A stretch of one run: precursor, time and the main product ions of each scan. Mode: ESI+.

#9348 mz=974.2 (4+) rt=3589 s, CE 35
m/z,Intensity
881.4,0.09
887.9,0.10
920.1,0.10
926.8,0.11
939.0,0.09
945.2,0.58
1141.1,0.12
1184.7,0.09
1192.5,0.11
1196.8,0.08
1221.6,0.38
1222.5,0.30
1226.2,0.12
1244.5,0.21
1245.3,0.14
1250.4,0.21
1253.5,0.11
1254.4,0.46
1259.8,1.00
1260.7,0.42
1450.2,0.09
1519.8,0.10

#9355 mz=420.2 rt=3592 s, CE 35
m/z,Intensity
127.0,0.13
137.0,0.92
143.1,0.06
144.9,0.04
154.0,0.05
230.5,0.12
231.2,0.16
245.0,0.06
248.9,0.79
284.0,1.00
339.1,0.10
349.3,0.08
353.3,0.06
356.7,0.25
357.4,0.09
367.0,0.07
371.0,0.18
375.0,0.05
385.1,0.06
389.3,0.08
401.3,0.05
402.2,0.14

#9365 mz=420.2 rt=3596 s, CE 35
m/z,Intensity
126.9,0.05
137.1,0.88
153.9,0.17
231.0,0.31
245.1,0.07
247.8,0.06
248.9,0.88
266.3,0.05
284.0,1.00
323.2,0.05
327.3,0.05
339.2,0.07
339.9,0.05
346.4,0.04
353.2,0.08
357.1,0.27
367.1,0.13
371.0,0.08
384.8,0.09
397.4,0.05
399.1,0.04
402.0,0.11

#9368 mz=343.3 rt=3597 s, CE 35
m/z,Intensity
247.2,0.03
307.2,0.05
325.2,1.00

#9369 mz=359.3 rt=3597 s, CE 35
m/z,Intensity
161.0,0.04
180.9,0.03
205.0,0.04
251.2,0.06
318.1,0.05
323.3,0.15
339.1,0.03
341.2,1.00

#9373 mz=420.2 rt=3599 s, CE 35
m/z,Intensity
126.9,0.05
137.0,0.82
153.9,0.15
177.0,0.06
230.8,0.32
245.2,0.04
248.8,0.87
253.0,0.05
266.2,0.06
284.0,1.00
323.2,0.06
339.2,0.12
353.0,0.14
356.9,0.22
367.1,0.07
371.1,0.07
379.1,0.05
384.9,0.07
389.0,0.09
392.3,0.07
402.2,0.23
403.2,0.05

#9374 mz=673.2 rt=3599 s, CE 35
m/z,Intensity
325.4,0.07
369.2,0.05
416.3,0.08
424.9,0.05
433.2,0.04
510.2,0.09
517.5,0.04
519.4,0.07
527.4,0.07
569.4,0.05
574.5,0.04
581.2,0.11
596.7,0.09
597.4,0.15
616.8,0.10
623.2,0.17
629.2,0.05
632.0,0.08
637.6,0.06
641.1,1.00
646.2,0.05
655.0,0.44

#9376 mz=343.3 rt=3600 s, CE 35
m/z,Intensity
307.3,0.04
325.3,1.00

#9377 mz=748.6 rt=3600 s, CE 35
m/z,Intensity
211.9,0.21
281.2,0.46
311.3,0.19
365.2,0.33
405.4,0.77
506.1,0.55
533.3,0.73
537.1,0.43
561.0,0.35
577.3,0.61
584.6,0.18
588.9,0.38
658.2,0.71
695.5,0.91
701.2,0.16
705.0,0.19
714.4,0.38
717.3,0.72
730.5,1.00
731.5,0.21

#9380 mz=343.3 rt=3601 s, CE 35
m/z,Intensity
307.2,0.03
325.2,1.00

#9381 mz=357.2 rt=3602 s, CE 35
m/z,Intensity
321.2,0.21
339.2,1.00

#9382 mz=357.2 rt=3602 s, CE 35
m/z,Intensity
160.9,0.04
310.0,0.03
313.2,0.06
318.0,0.03
323.2,0.20
341.2,1.00
342.0,0.04

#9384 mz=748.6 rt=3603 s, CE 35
m/z,Intensity
283.2,0.50
293.3,0.13
323.4,1.00
403.3,0.49
433.1,0.40
445.4,0.28
451.2,0.15
472.1,0.28
500.4,0.29
533.5,0.31
546.3,0.27
568.3,0.31
595.5,0.19
599.2,0.14
619.8,0.57
667.0,0.27
683.9,0.10
687.9,0.41
702.3,0.11

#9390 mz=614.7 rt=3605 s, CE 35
m/z,Intensity
321.2,0.32
345.2,0.23
367.4,0.25
403.5,0.30
412.4,0.27
413.1,0.33
433.6,0.32
439.4,0.29
444.8,0.24
479.0,0.26
524.4,0.39
543.1,0.32
561.9,0.68
565.0,0.53
569.2,0.35
570.2,0.37
579.2,0.26
584.9,0.30
596.3,0.50
597.2,1.00
604.4,0.62
614.6,0.54

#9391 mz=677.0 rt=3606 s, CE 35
m/z,Intensity
253.2,0.10
411.3,0.12
482.4,0.08
491.0,0.16
501.6,0.09
514.5,0.08
524.7,0.14
525.9,0.10
549.2,0.11
552.3,0.18
572.5,0.08
590.4,0.16
633.3,0.14
639.5,0.30
641.1,0.13
642.9,0.28
644.3,0.24
649.0,0.12
658.6,1.00
659.4,0.47
664.3,0.11
676.7,0.13

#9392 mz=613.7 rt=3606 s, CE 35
m/z,Intensity
210.5,0.19
290.5,0.22
309.4,0.37
317.2,0.19
386.9,0.24
441.2,0.27
470.5,0.17
472.2,0.20
481.5,0.24
485.1,0.28
513.7,0.20
518.0,0.17
540.9,0.26
551.4,0.38
555.3,0.28
567.1,0.83
569.3,0.19
577.3,0.31
578.7,0.16
595.3,0.71
596.0,1.00
606.0,0.32

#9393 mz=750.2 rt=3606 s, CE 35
m/z,Intensity
247.2,0.37
267.3,0.53
411.1,0.41
445.4,0.32
503.0,0.33
555.4,0.19
569.1,0.22
587.7,0.10
651.2,0.39
696.5,0.23
708.8,0.81
719.5,1.00
731.5,0.83
732.3,0.11

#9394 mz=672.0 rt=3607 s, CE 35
m/z,Intensity
193.3,0.13
279.2,0.09
300.8,0.10
353.3,0.18
395.4,0.11
435.3,0.13
455.8,0.16
457.1,0.10
470.0,0.09
509.2,0.13
525.3,0.09
549.6,0.21
556.0,0.11
567.3,0.22
595.4,0.12
606.4,0.23
615.5,0.14
633.9,0.14
639.2,1.00
640.3,0.20
653.8,0.18
654.5,0.29

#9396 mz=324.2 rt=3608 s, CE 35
m/z,Intensity
212.0,0.03
268.1,1.00

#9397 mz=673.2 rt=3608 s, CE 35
m/z,Intensity
343.2,0.05
402.7,0.09
493.6,0.05
503.3,0.16
510.5,0.05
511.1,0.05
564.9,0.05
568.2,0.06
576.7,0.12
583.4,0.12
587.3,0.10
596.8,0.17
609.5,0.11
612.4,0.14
615.6,0.07
619.2,0.20
623.4,0.07
627.3,0.12
630.2,0.07
641.1,0.76
655.2,1.00
673.3,0.13

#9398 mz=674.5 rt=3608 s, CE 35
m/z,Intensity
248.9,0.09
315.1,0.06
422.1,0.06
490.2,0.16
499.4,0.26
510.9,0.06
517.2,0.08
524.3,0.12
528.4,0.21
549.3,0.12
551.5,0.12
564.3,0.16
576.8,0.07
630.3,0.18
638.2,0.14
639.2,0.13
642.1,0.22
644.6,0.29
654.4,0.20
656.2,1.00
657.2,0.28
659.7,0.31

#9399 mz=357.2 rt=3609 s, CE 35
m/z,Intensity
227.1,0.03
269.1,0.03
315.9,0.05
321.2,0.11
339.2,1.00

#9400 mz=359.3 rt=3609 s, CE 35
m/z,Intensity
227.0,0.03
231.3,0.03
251.1,0.03
271.2,0.03
296.2,0.05
313.5,0.03
314.8,0.03
318.0,0.06
323.2,0.13
326.7,0.03
341.1,1.00
342.3,0.08

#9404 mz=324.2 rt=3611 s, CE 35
m/z,Intensity
212.1,0.03
268.1,1.00

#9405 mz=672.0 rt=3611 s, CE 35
m/z,Intensity
200.9,0.18
267.0,0.14
295.3,0.16
449.4,0.20
466.7,0.26
521.1,0.13
543.1,0.19
551.1,0.14
563.2,0.20
564.1,0.13
608.2,0.68
609.5,0.18
617.4,0.13
625.4,0.24
639.2,1.00
640.2,0.68
643.5,0.15
653.1,0.72
654.2,0.20
655.0,0.20
662.1,0.19
671.8,0.15

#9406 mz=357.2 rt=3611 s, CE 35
m/z,Intensity
315.9,0.07
321.3,0.14
339.2,1.00

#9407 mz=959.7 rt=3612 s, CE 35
m/z,Intensity
595.4,0.35
685.3,0.15
704.9,0.61
863.0,0.42
873.3,0.79
881.0,1.00
912.8,0.32
913.5,0.18
915.5,0.69
940.8,0.40
954.8,0.73

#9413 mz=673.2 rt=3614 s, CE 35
m/z,Intensity
195.0,0.18
291.2,0.17
295.1,0.22
383.3,0.16
399.3,0.32
441.5,0.12
455.8,0.15
484.2,0.26
541.0,0.21
583.3,0.15
592.1,0.31
623.3,0.91
627.1,0.40
633.3,0.13
636.7,0.44
637.4,0.54
638.4,0.33
641.1,1.00
645.7,0.16
646.6,0.21
653.5,0.20
654.6,0.48

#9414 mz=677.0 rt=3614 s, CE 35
m/z,Intensity
287.3,0.09
303.3,0.12
309.4,0.36
317.1,0.19
327.2,0.31
337.1,0.18
413.8,0.13
423.4,0.16
439.4,0.22
496.2,0.14
496.8,0.18
583.7,0.23
601.2,0.21
614.3,0.34
627.3,0.17
632.8,0.21
635.2,0.11
641.4,0.14
645.2,0.38
657.1,0.32
658.0,0.65
659.2,1.00

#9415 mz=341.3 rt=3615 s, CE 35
m/z,Intensity
120.9,0.04
135.0,0.04
247.3,0.04
295.1,0.03
305.2,0.04
323.2,1.00

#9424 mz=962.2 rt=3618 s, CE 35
m/z,Intensity
421.2,0.59
637.2,0.16
692.5,0.29
742.9,0.47
781.3,0.32
800.5,0.47
810.4,0.38
900.5,0.51
902.0,0.36
943.5,1.00

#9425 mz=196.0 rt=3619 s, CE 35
m/z,Intensity
88.7,0.14
97.8,0.07
105.1,0.10
108.8,0.09
134.1,0.05
137.8,0.16
138.9,0.36
150.1,0.11
151.0,0.07
152.2,0.07
154.3,0.22
154.9,1.00
160.1,0.05
161.1,0.07
166.1,0.12
167.0,0.05
168.0,0.25
172.6,0.09
175.3,0.26
178.1,0.43
179.1,0.07
184.3,0.22

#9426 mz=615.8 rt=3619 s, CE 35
m/z,Intensity
185.1,0.18
235.2,0.19
255.0,0.23
350.3,0.33
351.2,0.41
396.2,0.18
406.9,0.20
437.3,0.19
441.3,0.56
469.4,0.26
490.3,0.19
495.4,0.20
518.9,0.18
529.9,0.74
551.3,0.27
569.9,0.19
579.2,0.58
583.8,0.94
596.1,0.22
597.3,1.00
598.5,0.89
600.4,0.21

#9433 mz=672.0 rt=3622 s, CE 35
m/z,Intensity
203.5,0.32
223.2,0.27
252.8,0.23
302.2,0.49
361.5,0.35
395.2,0.17
415.1,0.94
491.2,0.23
492.1,0.43
509.1,0.35
537.3,0.17
548.0,0.24
553.0,0.44
603.8,0.19
612.0,0.28
626.2,0.16
627.7,0.33
636.0,0.27
639.6,0.78
651.2,0.38
653.3,0.41
654.1,1.00

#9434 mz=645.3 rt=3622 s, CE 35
m/z,Intensity
299.1,0.03
490.1,0.04
522.2,0.08
595.3,0.07
613.2,1.00
627.3,0.05

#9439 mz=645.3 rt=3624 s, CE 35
m/z,Intensity
490.2,0.03
522.1,0.07
595.3,0.04
613.2,1.00

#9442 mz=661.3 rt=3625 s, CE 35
m/z,Intensity
325.0,0.10
496.1,0.10
506.1,0.03
508.2,0.17
522.0,0.04
524.2,0.05
538.2,0.47
585.1,0.15
601.3,0.04
611.2,0.14
629.2,1.00
643.2,0.42
644.4,0.04

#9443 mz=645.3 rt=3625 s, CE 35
m/z,Intensity
491.4,0.05
523.1,0.10
596.3,0.06
614.2,1.00
628.6,0.04

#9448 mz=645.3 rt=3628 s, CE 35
m/z,Intensity
448.3,0.04
490.2,0.05
522.1,0.07
613.2,1.00

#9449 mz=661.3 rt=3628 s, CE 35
m/z,Intensity
325.1,0.08
357.0,0.06
463.8,0.05
496.3,0.04
506.3,0.06
508.3,0.15
522.4,0.06
526.2,0.05
538.1,0.44
585.2,0.15
611.1,0.05
628.7,0.07
629.3,1.00
643.3,0.51

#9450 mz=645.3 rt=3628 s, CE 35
m/z,Intensity
522.6,0.04
596.4,0.05
613.6,0.10
614.2,1.00

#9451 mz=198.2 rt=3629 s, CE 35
m/z,Intensity
66.8,0.17
68.9,0.48
71.9,0.15
78.9,0.24
80.8,0.65
82.8,0.99
84.9,0.15
86.0,0.16
93.0,0.36
94.9,0.53
96.8,1.00
100.0,0.25
107.0,0.56
109.0,0.14
110.4,0.15
111.1,0.32
114.0,0.28
121.0,0.50
124.9,0.29
128.0,0.39
142.0,0.15
180.1,0.36

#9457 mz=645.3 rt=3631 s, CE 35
m/z,Intensity
490.2,0.04
522.2,0.07
613.3,1.00

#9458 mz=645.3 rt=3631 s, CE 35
m/z,Intensity
491.3,0.03
523.1,0.04
614.1,1.00

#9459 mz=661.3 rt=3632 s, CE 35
m/z,Intensity
325.2,0.15
356.8,0.04
464.2,0.03
481.1,0.03
496.2,0.15
506.4,0.08
508.1,0.18
522.5,0.03
524.0,0.05
526.2,0.03
538.1,0.59
585.2,0.18
611.3,0.10
617.5,0.03
623.0,0.04
629.2,1.00
642.8,0.13
643.4,0.32

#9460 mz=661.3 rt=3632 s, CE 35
m/z,Intensity
198.9,0.03
305.1,0.03
325.2,0.04
326.1,0.12
358.1,0.04
463.3,0.04
465.1,0.03
505.8,0.05
509.5,0.05
538.4,0.04
539.1,0.21
541.0,0.04
548.2,0.04
586.3,0.07
612.5,0.04
615.6,0.03
620.7,0.04
630.2,1.00
635.3,0.04
644.1,0.36

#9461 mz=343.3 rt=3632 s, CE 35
m/z,Intensity
307.2,0.04
325.2,1.00

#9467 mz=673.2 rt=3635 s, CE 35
m/z,Intensity
275.2,0.17
293.3,0.16
332.4,0.16
383.0,0.34
445.5,0.13
456.5,0.12
493.0,0.10
501.3,0.11
541.4,0.16
545.8,0.16
557.8,0.10
579.5,0.12
584.2,0.09
597.1,0.14
612.3,0.12
613.1,0.15
618.0,0.10
629.3,0.10
635.0,0.13
640.9,0.47
650.6,0.09
655.3,1.00

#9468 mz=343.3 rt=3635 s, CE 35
m/z,Intensity
307.1,0.03
325.2,1.00

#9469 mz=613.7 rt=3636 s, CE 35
m/z,Intensity
180.1,0.12
195.0,0.12
291.2,0.15
335.2,0.29
409.2,0.12
448.1,0.92
449.4,0.28
460.3,0.24
461.1,0.22
472.3,0.19
477.1,0.35
490.1,0.31
493.3,0.16
516.6,0.23
533.5,0.11
544.5,0.42
553.6,0.19
564.3,0.16
569.1,0.12
570.2,0.34
582.3,0.26
595.3,1.00

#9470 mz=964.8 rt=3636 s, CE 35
m/z,Intensity
328.1,0.41
640.2,0.44
691.4,0.48
746.5,0.28
758.7,0.94
784.2,0.45
794.0,0.45
802.5,0.82
866.6,0.43
901.9,0.36
913.3,1.00
946.4,0.58

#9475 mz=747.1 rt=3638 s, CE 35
m/z,Intensity
290.5,0.37
401.0,1.00
440.1,0.56
471.3,0.44
584.0,0.23
592.3,0.34
613.3,0.27
629.8,0.46
652.8,0.43
659.0,0.61
673.3,0.35
675.3,0.45
679.3,0.35
699.5,0.68
710.9,0.73
715.7,0.63
728.5,0.29
729.5,0.54

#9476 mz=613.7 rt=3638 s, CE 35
m/z,Intensity
284.3,0.20
355.1,0.16
357.0,0.24
410.5,0.34
422.2,0.15
432.7,0.13
439.3,0.13
448.1,1.00
460.1,0.25
472.8,0.23
476.1,0.52
524.1,0.27
535.5,0.15
553.1,0.13
560.6,0.22
567.3,0.35
568.9,0.47
575.6,0.28
577.7,0.43
591.0,0.15
595.3,0.24
596.3,0.23

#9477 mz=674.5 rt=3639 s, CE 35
m/z,Intensity
283.3,0.10
333.2,0.11
384.6,0.08
431.3,0.08
438.8,0.15
463.9,0.10
482.2,0.09
491.3,0.08
519.0,0.06
523.1,0.12
592.8,0.12
614.2,0.16
624.5,0.05
629.8,0.68
631.2,0.10
633.4,0.14
644.0,0.10
646.6,0.08
650.2,0.98
656.1,1.00
659.3,0.08
660.2,0.13

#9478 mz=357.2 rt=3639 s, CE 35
m/z,Intensity
204.1,0.04
315.8,0.03
321.2,0.09
339.2,1.00

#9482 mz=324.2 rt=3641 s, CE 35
m/z,Intensity
268.1,1.00

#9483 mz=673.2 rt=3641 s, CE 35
m/z,Intensity
215.1,0.16
219.1,0.22
220.1,0.12
381.1,0.11
425.1,0.10
490.3,0.10
502.0,0.12
516.1,0.11
569.2,0.15
599.3,0.15
602.9,0.12
611.3,0.23
613.7,0.15
616.3,0.09
623.2,0.24
631.1,0.11
635.2,0.09
641.4,0.48
653.3,0.11
654.8,1.00
655.4,0.37
661.7,0.24

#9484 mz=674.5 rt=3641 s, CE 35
m/z,Intensity
282.3,0.22
354.3,0.08
359.3,0.30
426.7,0.06
458.7,0.27
494.5,0.09
509.9,0.20
511.3,0.22
512.5,0.16
542.3,0.17
577.8,0.05
593.0,0.72
600.2,0.09
623.8,0.12
629.1,0.10
639.3,0.25
646.8,0.15
654.8,0.11
656.3,1.00
657.0,0.08

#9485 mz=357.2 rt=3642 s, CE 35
m/z,Intensity
283.3,0.03
315.7,0.04
321.2,0.10
339.2,1.00

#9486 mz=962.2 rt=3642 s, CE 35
m/z,Intensity
359.8,0.53
411.7,0.33
479.1,0.54
487.9,0.29
788.1,0.74
845.4,1.00
924.1,0.29
925.5,0.63
943.5,0.33

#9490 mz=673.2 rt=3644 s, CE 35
m/z,Intensity
267.1,0.08
370.4,0.24
373.3,0.07
404.4,0.08
451.1,0.07
458.1,0.16
475.3,0.23
512.2,0.05
539.2,0.08
555.3,0.12
587.9,0.14
608.9,0.14
614.3,0.06
624.3,0.07
631.4,0.04
632.4,0.17
635.2,0.16
637.1,0.13
641.4,0.06
653.8,0.14
655.3,1.00
663.3,0.09

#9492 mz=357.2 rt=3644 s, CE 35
m/z,Intensity
321.2,0.16
339.2,1.00

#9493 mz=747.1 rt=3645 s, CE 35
m/z,Intensity
253.1,0.05
297.3,0.07
353.2,0.10
454.8,0.12
521.0,0.08
540.1,0.06
579.0,0.06
584.5,0.19
601.0,0.17
651.3,0.07
664.7,0.11
674.3,0.45
680.5,0.15
686.7,0.11
687.4,0.06
688.3,0.19
693.3,0.08
702.4,0.09
710.6,0.06
715.5,0.24
728.6,1.00
729.5,0.18

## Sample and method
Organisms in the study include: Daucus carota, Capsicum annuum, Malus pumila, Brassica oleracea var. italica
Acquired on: LTQ-FT (Thermo Fisher Scientific)
This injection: isolate: KDRI2022_SE62_KP014; tissue: fruit; organism: Cucurbita maxima
Data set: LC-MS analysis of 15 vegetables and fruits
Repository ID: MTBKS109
